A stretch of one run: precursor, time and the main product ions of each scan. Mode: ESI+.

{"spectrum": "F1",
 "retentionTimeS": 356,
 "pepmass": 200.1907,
 "mz": [128.114,138.057,142.122,143.115,155.124,156.136,158.957,159.967,163.148,168.139,173.108,182.969,196.165],
 "intensity": [93,14,73,95,80,54,63,69,46,81,88,68,100]}

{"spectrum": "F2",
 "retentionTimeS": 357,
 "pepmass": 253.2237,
 "mz": [125.096,192.184,208.093,211.126,213.134,235.094,244.174,251.134,251.162],
 "intensity": [55,74,49,48,36,56,55,63,100]}

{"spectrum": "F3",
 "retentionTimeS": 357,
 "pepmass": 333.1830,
 "mz": [163.028,253.213,254.219,254.259,254.319,273.874,275.051,275.094,293.066,309.115,331.103],
 "intensity": [12,100,49,9,3,4,12,10,9,11,11]}

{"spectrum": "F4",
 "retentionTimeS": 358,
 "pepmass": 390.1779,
 "mz": [223.148,225.154,237.109,242.151,243.161,254.224,261.172,263.077,307.124,335.243,349.137,350.146,351.151,367.150,368.157,385.155,387.159,388.325],
 "intensity": [20,46,20,41,25,21,20,21,23,21,100,23,24,48,22,35,25,22]}

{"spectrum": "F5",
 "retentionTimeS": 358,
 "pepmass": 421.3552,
 "mz": [115.965,253.216,254.217,296.289,297.301,301.194,318.284,336.286,341.189,343.177,355.153,358.120,362.133,365.104,384.130,399.170,400.157,411.205],
 "intensity": [41,71,54,79,100,35,34,34,40,33,96,47,69,38,50,59,42,41]}

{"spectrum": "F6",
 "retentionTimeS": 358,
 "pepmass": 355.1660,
 "mz": [101.041,142.944,143.005,143.944,147.081,183.193,187.001,275.242,296.297,351.845,352.065,353.253],
 "intensity": [61,88,73,75,69,52,49,57,100,19,21,43]}

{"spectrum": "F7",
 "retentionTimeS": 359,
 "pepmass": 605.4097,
 "mz": [133.086,210.115,249.070,261.177,271.076,299.150,309.276,396.155,405.201,436.259,467.162,490.117,545.142,571.339,579.811,591.091,602.845,603.167],
 "intensity": [29,47,29,37,27,34,33,34,100,31,31,31,31,30,36,31,29,29]}

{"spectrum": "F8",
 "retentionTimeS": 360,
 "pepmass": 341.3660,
 "mz": [95.086,171.023,205.022,212.020,240.231,282.870,296.296,296.338,297.301,298.057,298.294,302.266,309.185,313.197,315.133,327.216,328.805,338.864],
 "intensity": [10,5,11,11,11,12,100,11,48,5,6,5,6,11,8,14,9,8]}

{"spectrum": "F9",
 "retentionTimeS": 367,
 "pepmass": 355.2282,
 "mz": [89.071,107.071,108.071,112.031,124.993,133.081,145.012,157.018,183.174,187.029,188.028,189.017,205.039,229.198,245.079,275.256,275.287,296.300],
 "intensity": [7,100,16,7,11,5,6,7,6,20,6,6,5,6,6,30,7,7]}

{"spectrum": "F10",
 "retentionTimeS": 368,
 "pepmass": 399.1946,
 "mz": [123.112,133.089,142.935,143.105,183.171,227.203,233.140,255.119,264.098,277.097,295.178,296.294,297.123,297.298,298.300,319.217,337.239,358.153],
 "intensity": [5,5,14,5,6,9,5,11,6,7,5,100,5,35,5,8,5,6]}

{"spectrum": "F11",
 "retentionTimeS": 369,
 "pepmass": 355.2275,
 "mz": [107.071,108.073,112.992,118.028,124.988,130.173,139.057,145.013,163.023,187.027,189.028,201.050,237.063,263.084,275.257,276.264,296.291,331.324],
 "intensity": [100,14,10,13,11,10,9,14,11,28,10,11,9,8,18,13,14,10]}

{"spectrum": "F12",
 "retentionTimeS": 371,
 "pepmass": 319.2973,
 "mz": [107.064,111.120,113.135,114.136,127.151,129.935,133.085,134.084,145.104,151.097,152.106,169.193,208.940,213.239,241.226,277.273,317.121,317.159],
 "intensity": [9,7,7,10,4,6,33,3,7,100,9,6,6,4,6,4,7,8]}

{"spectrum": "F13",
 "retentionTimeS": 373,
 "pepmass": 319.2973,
 "mz": [89.058,107.071,113.133,133.088,134.085,151.097,152.101,153.102,169.193,213.233,215.231,228.091,239.129,270.087,275.252,297.112,303.214,317.166],
 "intensity": [16,32,15,23,11,100,16,18,13,17,14,14,10,11,9,9,14,9]}

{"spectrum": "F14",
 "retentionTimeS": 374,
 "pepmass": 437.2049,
 "mz": [193.104,207.089,221.081,225.153,226.168,241.151,243.163,245.163,261.170,287.188,314.211,341.263,358.242,361.250,388.839,421.219,422.225,423.214],
 "intensity": [32,32,25,59,43,28,66,38,45,31,30,100,41,53,28,50,34,27]}

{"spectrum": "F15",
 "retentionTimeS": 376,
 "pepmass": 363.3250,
 "mz": [113.133,133.087,134.091,151.096,169.197,177.114,177.144,195.124,195.225,196.127,197.103,197.150,213.221,257.245,275.259,301.270,319.292,359.024],
 "intensity": [13,56,12,52,12,6,6,100,5,32,6,15,10,12,15,7,17,7]}

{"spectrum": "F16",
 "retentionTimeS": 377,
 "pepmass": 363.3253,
 "mz": [107.071,127.147,133.087,134.087,147.072,151.097,169.199,170.201,177.114,195.124,196.132,213.225,214.875,257.243,275.256,301.280,320.285,361.229],
 "intensity": [13,9,26,11,8,3,11,7,21,100,10,10,11,11,7,15,9,3]}

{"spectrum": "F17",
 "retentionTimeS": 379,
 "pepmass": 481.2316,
 "mz": [133.084,159.122,195.108,223.135,225.152,241.147,242.153,243.160,244.189,259.155,269.179,273.137,287.188,306.203,339.157,385.289,401.269,446.294],
 "intensity": [23,24,24,48,48,100,32,72,33,35,51,26,47,23,24,31,94,32]}

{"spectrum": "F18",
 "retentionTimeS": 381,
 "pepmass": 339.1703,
 "mz": [133.077,142.939,143.043,143.935,296.280,296.311,325.211],
 "intensity": [32,100,10,34,32,50,24]}

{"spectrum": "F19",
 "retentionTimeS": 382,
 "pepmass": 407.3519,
 "mz": [113.987,133.088,136.921,169.201,177.120,189.042,195.119,213.227,221.138,239.148,251.156,257.250,301.266,303.287,339.155,340.154,365.290,391.165],
 "intensity": [42,100,44,34,56,40,30,49,35,36,32,89,31,51,52,49,34,40]}

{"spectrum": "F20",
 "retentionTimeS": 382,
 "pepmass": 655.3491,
 "mz": [136.112,142.941,166.089,339.153,339.166,357.142,446.294,497.274,502.952,531.263,548.650,574.248,576.080,584.391,607.696,647.972,651.735,652.731],
 "intensity": [61,48,45,45,100,42,42,45,53,42,61,46,70,46,44,68,59,45]}

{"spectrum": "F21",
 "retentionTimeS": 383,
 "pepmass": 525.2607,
 "mz": [145.014,189.041,207.052,223.138,225.153,226.158,241.147,243.165,244.167,259.158,261.174,270.185,287.187,313.210,331.212,357.225,445.291,446.293],
 "intensity": [27,35,25,40,100,28,42,92,25,25,43,29,68,33,28,41,44,23]}

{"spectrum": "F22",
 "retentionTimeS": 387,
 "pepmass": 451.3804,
 "mz": [99.115,127.151,133.086,161.129,177.112,178.114,195.127,211.210,213.224,221.138,239.144,252.074,258.249,283.175,284.174,301.276,310.284,363.328],
 "intensity": [23,24,100,28,63,23,25,22,49,27,33,22,27,58,23,21,24,26]}

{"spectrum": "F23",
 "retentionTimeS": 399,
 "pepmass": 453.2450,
 "mz": [172.140,215.093,254.141,323.247,350.341,370.136,398.400,402.265,402.305,403.264,403.299,413.294,413.787,450.367,450.418,450.722,451.153,451.399],
 "intensity": [32,32,33,43,100,46,35,35,40,47,45,32,44,40,33,67,37,48]}

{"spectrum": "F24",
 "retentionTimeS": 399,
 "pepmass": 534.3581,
 "mz": [132.987,146.091,309.195,326.281,360.753,415.229,449.375,467.024,487.843,490.324,497.255,497.798,504.300,531.260,531.351,531.861,532.249,532.361],
 "intensity": [43,55,49,46,48,50,88,42,45,74,84,52,42,59,86,48,100,66]}

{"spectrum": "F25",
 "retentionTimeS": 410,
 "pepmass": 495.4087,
 "mz": [117.091,133.087,175.089,177.113,195.119,221.138,223.148,230.154,239.147,257.246,258.258,265.163,283.172,302.290,327.201,407.325,451.367,493.196],
 "intensity": [18,100,16,85,16,38,18,20,54,29,34,17,24,17,62,45,30,16]}

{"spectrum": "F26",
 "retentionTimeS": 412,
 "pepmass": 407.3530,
 "mz": [113.135,127.151,133.086,151.095,169.192,177.062,177.111,195.123,213.220,214.227,239.148,240.150,257.247,258.250,301.274,319.286,341.267,363.306],
 "intensity": [9,9,79,20,17,12,25,10,17,11,100,30,34,16,16,15,17,15]}

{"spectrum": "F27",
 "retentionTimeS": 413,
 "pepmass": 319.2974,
 "mz": [107.071,108.071,111.123,113.133,133.086,134.099,151.097,152.099,169.198,181.120,213.215,241.146,257.240,295.240,300.200,300.735,316.745,317.089],
 "intensity": [17,11,16,15,88,18,100,14,35,16,14,16,14,18,17,16,18,16]}

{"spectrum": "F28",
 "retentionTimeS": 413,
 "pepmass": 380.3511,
 "mz": [113.040,142.939,156.891,167.108,177.109,195.118,208.886,228.867,234.070,257.246,260.136,320.292,324.329,330.669,337.239,361.293,363.308,364.311],
 "intensity": [17,14,16,14,18,18,14,16,14,16,14,22,12,18,17,17,100,28]}

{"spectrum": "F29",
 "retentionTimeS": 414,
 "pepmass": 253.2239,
 "mz": [128.062,226.049,247.002,251.156],
 "intensity": [61,69,56,100]}

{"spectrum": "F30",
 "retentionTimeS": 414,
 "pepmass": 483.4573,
 "mz": [208.093,210.078,234.792,251.768,252.877,253.214,254.212,256.175,256.226,297.243,313.224,339.160,347.818,364.306,389.184,429.050,481.137,481.278],
 "intensity": [12,12,13,8,6,100,26,6,6,13,11,7,7,11,11,8,13,35]}

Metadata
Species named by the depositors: Homo sapiens
Instrument: maXis
Preparation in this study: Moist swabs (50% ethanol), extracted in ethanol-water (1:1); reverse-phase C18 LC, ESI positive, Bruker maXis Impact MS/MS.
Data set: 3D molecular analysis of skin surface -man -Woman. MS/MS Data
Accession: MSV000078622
